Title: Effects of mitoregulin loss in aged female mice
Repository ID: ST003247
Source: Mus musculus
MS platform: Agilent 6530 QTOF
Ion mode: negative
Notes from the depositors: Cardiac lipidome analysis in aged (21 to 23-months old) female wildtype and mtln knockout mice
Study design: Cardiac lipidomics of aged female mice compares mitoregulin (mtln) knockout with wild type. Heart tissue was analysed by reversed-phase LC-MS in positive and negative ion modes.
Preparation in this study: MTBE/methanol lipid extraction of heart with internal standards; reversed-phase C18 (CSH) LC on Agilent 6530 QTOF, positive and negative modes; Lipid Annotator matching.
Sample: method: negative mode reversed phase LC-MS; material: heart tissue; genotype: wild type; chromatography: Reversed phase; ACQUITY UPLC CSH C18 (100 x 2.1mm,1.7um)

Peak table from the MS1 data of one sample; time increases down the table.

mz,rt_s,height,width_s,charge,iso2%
715.1,315,3.4e2,3,-,-
590.4,315,3.3e2,4,-,-
710.4,316,3.5e2,3,-,-
793.5,318,3.0e2,4,-,-
870.5,320,5.0e2,6,-,-
764.5,320,3.4e2,3,-,-
863.5,320,2.4e2,3,-,-
255.2,320,2.4e2,9,-,-
743.5,324,3.8e2,5,-,-
951.6,325,4.9e2,3,-,-
553.2,331,4.4e2,4,-,-
318.7,332,2.6e2,6,-,-
618.5,335,4.5e2,4,-,-
663.1,335,3.4e2,4,-,-
846.5,335,5.1e2,9,1,-
894.6,337,5.1e2,17,1,-
346.2,337,4.4e2,4,-,-
811.4,338,4.4e2,4,-,-
318.7,340,3.5e2,5,-,-
869.5,342,3.3e2,6,-,-
165.0,344,3.3e2,4,-,-
663.1,345,4.7e2,4,-,-
501.2,345,4.3e2,6,-,-
652.5,347,4.4e2,4,-,-
807.5,347,3.3e2,15,-,-
857.5,348,4.2e2,6,-,-
492.4,348,2.6e2,4,-,-
866.6,349,4.3e2,4,-,-
445.2,349,2.8e2,7,-,-
440.4,351,5.2e2,4,-,-
449.3,353,4.4e2,58,-,-
798.5,354,3.3e2,12,-,-
492.4,354,2.6e2,4,-,-
445.2,354,2.4e2,4,-,-
938.6,355,3.6e2,3,-,-
789.1,356,4.9e2,4,-,-
409.3,357,4.6e2,21,-,-
811.4,357,4.0e2,5,-,-
971.6,359,4.7e2,3,-,-
446.4,361,5.1e2,6,-,-
856.5,362,4.5e2,4,-,-
632.5,362,3.7e2,3,-,-
749.5,363,3.3e2,4,-,-
907.5,365,3.9e2,5,-,-
804.5,367,4.7e2,4,-,-
644.3,367,4.7e2,3,-,-
761.5,367,4.1e2,4,-,-
1205.7,367,4.0e2,5,1,-
811.5,367,3.5e2,4,-,-
916.5,367,3.4e2,6,-,-
661.3,368,4.9e2,4,-,-
1243.7,368,4.2e2,3,-,-
492.4,369,4.1e2,11,-,-
807.5,369,3.7e2,6,-,-
786.5,371,3.2e2,6,-,-
736.5,372,4.4e2,6,-,-
852.6,373,2.8e2,5,-,-
1135.7,374,3.7e2,3,-,-
1590.0,376,4.9e2,4,1,-
819.5,378,3.3e2,5,1,-
816.5,379,3.1e2,3,-,-
807.5,379,3.1e2,6,-,-
902.4,381,5.2e2,6,1,-
239.1,385,5.2e2,5,-,-
624.2,388,3.6e2,6,-,-
764.5,389,4.1e2,10,-,-
996.7,394,4.6e2,5,1,-
871.5,396,4.9e2,6,-,-
894.6,396,3.9e2,5,-,-
377.3,397,3.1e2,7,-,-
444.3,398,3.9e2,28,-,-
863.2,399,3.6e2,4,-,-
926.6,400,4.1e2,6,-,-
902.6,401,3.7e2,3,-,-
734.5,403,3.6e2,4,-,-
806.5,405,3.9e2,5,-,-
1547.1,405,3.1e2,3,-,-
235.7,406,4.9e2,4,-,-
235.8,406,4.6e2,3,-,-
137.3,406,4.1e2,3,-,-
924.6,406,3.4e2,10,-,-
137.1,406,3.1e2,3,-,-
235.9,406,4.2e2,3,-,-
137.2,406,3.8e2,3,-,-
969.6,406,3.5e2,4,-,-
842.5,412,4.9e2,11,-,-
1602.1,412,3.5e2,3,-,-
864.6,412,2.8e2,6,-,-
736.5,413,4.5e2,3,-,-
819.5,413,4.0e2,4,-,-
908.6,413,3.0e2,3,-,-
958.5,413,4.5e2,4,-,-
820.5,413,3.8e2,4,-,-
113.0,413,3.6e2,6,-,-
893.6,413,3.6e2,4,-,-
325.2,413,3.5e2,4,-,-
866.5,414,4.2e2,5,-,-
1001.7,414,4.0e2,4,-,-
848.6,415,3.7e2,4,-,-
661.4,416,4.9e2,6,-,-
1015.7,416,4.0e2,3,-,-
491.4,416,3.5e2,9,-,-
443.2,417,4.6e2,6,-,-
569.3,417,3.7e2,4,-,-
1617.1,418,3.0e2,4,-,-
894.5,419,4.2e2,5,-,-
848.5,421,3.4e2,7,-,-
796.5,423,2.8e2,11,-,-
1660.1,423,5.3e2,8,1,-
832.5,425,3.4e2,4,-,-
1616.1,426,4.2e2,3,1,-
1584.1,426,5.0e2,6,1,-
856.5,426,3.8e2,9,-,-
744.6,426,3.6e2,4,-,-
1612.1,426,3.4e2,11,-,-
908.6,428,2.7e2,4,-,-
870.5,430,3.6e2,4,-,-
1618.1,430,4.2e2,5,1,-
688.5,431,3.6e2,4,-,-
1622.1,432,3.5e2,10,1,-
1573.1,432,3.5e2,6,-,-
1586.1,433,5.3e2,6,1,-
1529.1,433,2.7e2,4,-,-
1620.1,434,4.0e2,8,-,-
708.5,434,3.1e2,4,-,-
1522.1,435,3.7e2,3,1,-
794.5,435,3.4e2,4,-,-
734.5,435,3.2e2,6,-,-
818.5,435,3.4e2,8,-,-
904.6,435,3.2e2,4,-,-
443.2,436,4.2e2,11,-,-
1581.1,436,2.6e2,3,-,-
823.5,437,4.7e2,6,-,-
635.4,437,4.3e2,5,-,-
758.5,437,2.5e2,4,-,-
793.6,437,2.4e2,6,-,-
492.4,438,3.2e2,4,-,-
736.5,441,3.0e2,4,-,-
1536.1,443,4.4e2,5,1,-
760.5,443,3.6e2,10,-,-
1553.1,445,4.1e2,8,-,-
1557.1,445,3.3e2,12,-,-
1488.0,446,4.1e2,5,1,-
856.6,447,4.6e2,18,-,-
974.7,447,4.5e2,6,-,-
568.5,448,4.5e2,4,-,-
1564.1,448,4.1e2,10,1,-
1568.1,448,3.5e2,5,1,-
874.6,449,3.5e2,12,-,-
900.5,450,5.0e2,8,-,-
1173.8,450,4.6e2,9,1,-
1579.1,450,2.4e2,3,-,-
443.2,453,3.9e2,3,-,-
1580.1,454,4.4e2,14,1,-
1598.1,456,4.4e2,6,1,-
895.6,456,3.3e2,4,-,-
960.5,458,3.0e2,6,-,-
1624.1,460,2.6e2,5,1,-
837.6,462,4.8e2,9,-,-
814.6,463,5.3e2,8,1,-
586.3,463,5.0e2,11,-,-
1087.7,464,3.6e2,3,-,-
876.6,466,3.5e2,6,-,-
853.6,466,3.5e2,12,-,-
835.6,466,2.9e2,9,-,-
744.6,466,2.8e2,4,-,-
113.0,466,2.7e2,5,-,-
866.6,467,4.8e2,6,-,-
1534.1,467,3.1e2,3,1,-
824.6,467,3.1e2,4,-,-
839.6,467,3.7e2,6,-,-
827.6,468,5.0e2,14,-,-
862.6,470,4.2e2,10,-,-
1571.1,470,3.4e2,3,-,-
1328.0,474,5.1e2,6,1,-
846.6,474,3.0e2,5,-,-
1516.1,475,2.4e2,4,-,-
1567.1,477,3.7e2,3,1,-
1608.1,477,3.9e2,5,1,-
1540.1,478,3.5e2,4,1,-
839.6,480,2.9e2,4,-,-
726.5,481,4.1e2,11,-,-
853.6,481,4.0e2,122,-,-
722.5,482,3.3e2,9,-,-
598.5,483,3.4e2,4,-,-
1330.1,485,4.2e2,4,1,-
1614.1,486,4.6e2,4,1,-
1511.1,487,3.5e2,4,1,-
587.3,487,3.1e2,10,-,-
780.6,487,2.6e2,6,-,-
1543.1,487,2.9e2,3,-,-
1572.1,488,3.4e2,4,1,-
1542.1,494,5.0e2,6,1,-
712.5,496,3.9e2,4,-,-
1567.1,497,4.5e2,6,1,-
1608.1,497,3.6e2,6,1,-
1556.1,497,2.6e2,3,-,-
377.3,502,2.6e2,5,-,-
835.6,503,2.8e2,5,-,-
814.6,504,4.2e2,12,-,-
